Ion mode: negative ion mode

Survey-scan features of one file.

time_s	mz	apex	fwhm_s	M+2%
521	164.894	3.6e1	87	-
521	810.393	3.5e1	6	-
523	972.428	6.7e1	9	-
524	158.892	3.3e1	94	-
525	971.428	1.3e2	18	-
526	971.438	1.5e2	19	-
528	164.894	3.6e1	87	-
532	161.893	2.9e1	27	-
536	200.890	2.9e1	18	-
540	856.386	5.2e1	15	-
540	164.892	2.8e1	13	-
540	146.898	2.8e1	32	-
542	809.381	4.2e2	20	15
543	855.388	1.1e2	20	-
543	865.303	4.8e1	19	-
543	635.023	3.1e1	16	-
543	156.898	2.9e1	7	-
548	526.093	2.9e1	15	-
550	637.017	2.6e1	10	-
551	530.087	1.0e2	17	-
551	200.894	3.1e1	13	-
557	160.893	5.1e1	95	-
560	693.337	2.7e1	21	-
563	200.892	2.6e1	6	-
566	647.322	8.1e1	19	-
566	156.894	3.3e1	50	-
567	647.332	7.8e1	19	-
569	200.897	2.8e1	7	-
572	161.895	2.7e1	30	-
583	368.980	2.6e1	8	-
585	200.893	3.1e1	17	-
591	100.968	9.7e1	603	-
591	164.893	2.8e1	62	-
591	200.895	2.8e1	13	-
596	161.894	2.8e1	51	-
606	156.894	3.0e1	36	-
613	200.891	3.7e1	22	-
623	144.893	2.8e1	28	-
625	144.888	2.6e1	21	-
631	161.892	2.8e1	14	-
633	200.894	3.4e1	21	-
635	200.890	3.3e1	19	-
638	474.261	1.0e2	15	-
651	160.893	3.3e1	36	-
654	164.894	2.7e1	50	-
669	159.895	3.6e1	13	-
671	122.970	3.5e1	54	-
674	122.969	2.7e1	10	-
678	160.893	2.8e1	18	-
684	200.893	3.7e1	70	-
692	200.891	3.2e1	19	-
700	160.891	3.0e1	14	-
708	160.894	3.1e1	13	-
709	265.146	1.2e2	18	-
731	200.894	4.1e1	48	-
731	160.892	2.6e1	37	-
749	165.039	7.4e1	6	-
750	487.021	2.7e1	8	-
753	162.892	3.5e1	53	-
760	486.289	3.7e1	15	-
763	485.283	8.9e1	37	-
788	162.892	3.3e1	26	-
790	311.168	3.5e1	8	-
792	160.892	2.9e1	61	-
792	100.935	2.7e1	15	-
796	485.283	3.4e1	26	-
796	100.933	3.0e1	16	-
797	122.969	3.1e1	54	-
808	309.173	4.7e1	22	-
809	200.892	4.5e1	84	-
812	485.276	2.6e1	11	-
828	162.892	3.4e1	44	-
840	239.057	4.4e1	6	-
840	162.894	3.1e1	20	-
841	223.027	2.1e2	5	-
841	165.040	4.8e1	5	-
841	606.027	4.8e1	7	-
841	224.027	4.1e1	8	-
846	100.933	3.7e1	40	-
871	655.428	3.9e1	6	-
886	200.895	2.6e1	17	-
891	162.894	5.8e1	9	-
896	353.199	3.4e1	46	-
897	112.986	3.1e1	12	-
909	144.889	3.2e1	11	-
910	116.926	2.2e2	175	-
910	925.228	2.6e1	13	-
911	159.893	4.4e1	33	-
911	156.895	3.7e1	52	-
912	146.898	2.9e1	28	-
915	112.988	3.5e1	12	-
915	683.025	3.2e1	5	-
916	709.016	1.0e2	4	60
916	223.027	8.6e1	4	-
916	680.033	4.9e1	4	-
916	703.016	4.2e1	7	-
917	158.894	3.5e1	27	-
918	457.314	2.9e1	9	-
919	160.893	5.0e1	88	-
919	161.893	2.9e1	32	-
920	164.895	3.3e1	65	-
922	162.893	6.5e1	71	-
926	146.896	2.7e1	7	-
934	159.895	4.1e1	23	-
934	713.183	3.6e1	34	-
936	123.904	2.6e1	35	-
937	117.927	4.9e1	49	-
937	161.892	3.4e1	21	-
937	325.182	3.3e1	18	-
940	926.236	3.2e1	98	-
946	355.161	3.9e1	5	-
949	113.926	2.8e1	22	-
950	325.188	3.1e1	20	-
951	117.927	4.7e1	11	-
953	134.895	3.9e1	21	-
955	325.179	3.3e1	13	-
957	144.892	3.6e1	17	-
961	199.850	2.9e1	29	-
969	325.185	3.4e1	7	-
972	713.175	3.4e1	24	-
973	178.844	2.9e1	27	-
978	325.183	2.7e1	27	-
981	925.221	2.8e1	7	-
990	201.855	3.5e1	27	-
992	144.884	2.9e1	26	-
993	713.188	3.1e1	18	-
995	199.850	7.4e1	85	-
996	713.175	2.7e1	6	-
998	925.234	3.6e1	31	-
998	201.859	2.9e1	21	-
1003	293.184	2.8e1	6	-
1007	383.709	4.0e1	9	-
1008	201.855	3.0e1	8	-
1019	101.934	3.7e1	89	-
1020	115.919	4.3e2	134	-
1020	100.933	2.2e2	107	-
1020	242.175	7.3e1	4	-
1020	117.925	5.4e1	80	-
1020	113.926	4.4e1	34	-
1020	925.240	3.9e1	15	-
1020	713.181	3.8e1	19	-
1020	397.227	3.5e1	29	-
1020	178.841	2.8e1	14	-
1022	184.862	2.8e1	16	-
1026	200.857	1.2e2	89	-
1026	383.705	4.2e1	11	-
1026	485.285	3.0e1	10	-
1031	201.857	3.3e1	17	-
1034	485.279	3.0e1	11	-
1036	182.988	3.6e1	46	-
1046	925.221	4.1e1	64	-
1046	713.178	3.3e1	16	-
1050	713.172	3.4e1	12	-
1052	182.986	2.9e1	9	-
1054	293.179	8.3e1	30	-
1059	169.876	2.9e1	17	-
1061	656.881	3.8e1	3	-
1062	520.917	3.7e1	8	-
1063	316.948	6.9e1	7	-
1064	112.985	1.8e2	78	-
1064	248.959	8.0e1	8	-
1065	925.232	2.7e1	7	-
1070	162.893	1.2e2	5	-
1071	122.970	3.5e1	12	-
1073	103.920	7.7e1	12	-
1074	500.731	4.4e1	6	-
1075	420.786	5.4e1	6	-
1075	640.622	4.7e1	8	-
1075	718.621	3.3e1	6	-
1075	164.894	3.2e1	6	-
1076	146.937	1.2e2	12	-
1076	307.855	1.2e2	6	-
1076	102.949	9.4e1	16	-
1076	217.858	8.4e1	13	-
1076	453.787	5.7e1	5	-
1076	262.859	5.2e1	17	-
1077	352.852	1.5e2	12	-
1077	190.928	9.4e1	15	-
1077	570.702	7.6e1	10	-
1077	336.857	5.4e1	10	-
1077	218.868	5.0e1	11	-
1077	263.866	4.7e1	13	-
1077	687.626	4.2e1	10	-
1077	391.781	4.0e1	13	-
1077	497.716	3.8e1	12	-
1077	537.712	3.6e1	6	-
1077	572.704	3.5e1	6	-
1077	539.707	3.2e1	9	-
1078	541.707	7.9e1	9	-
1078	469.775	4.4e1	9	-
1078	726.556	3.8e1	12	-
1078	173.869	3.7e1	9	-
1078	350.858	2.8e1	6	-
1079	173.873	4.5e1	12	-
1079	658.628	4.2e1	11	-
1079	759.575	3.1e1	6	-
1079	567.645	2.6e1	9	-
1080	395.782	4.1e1	15	-
1080	140.900	3.0e1	38	-
1081	144.896	4.2e1	14	-
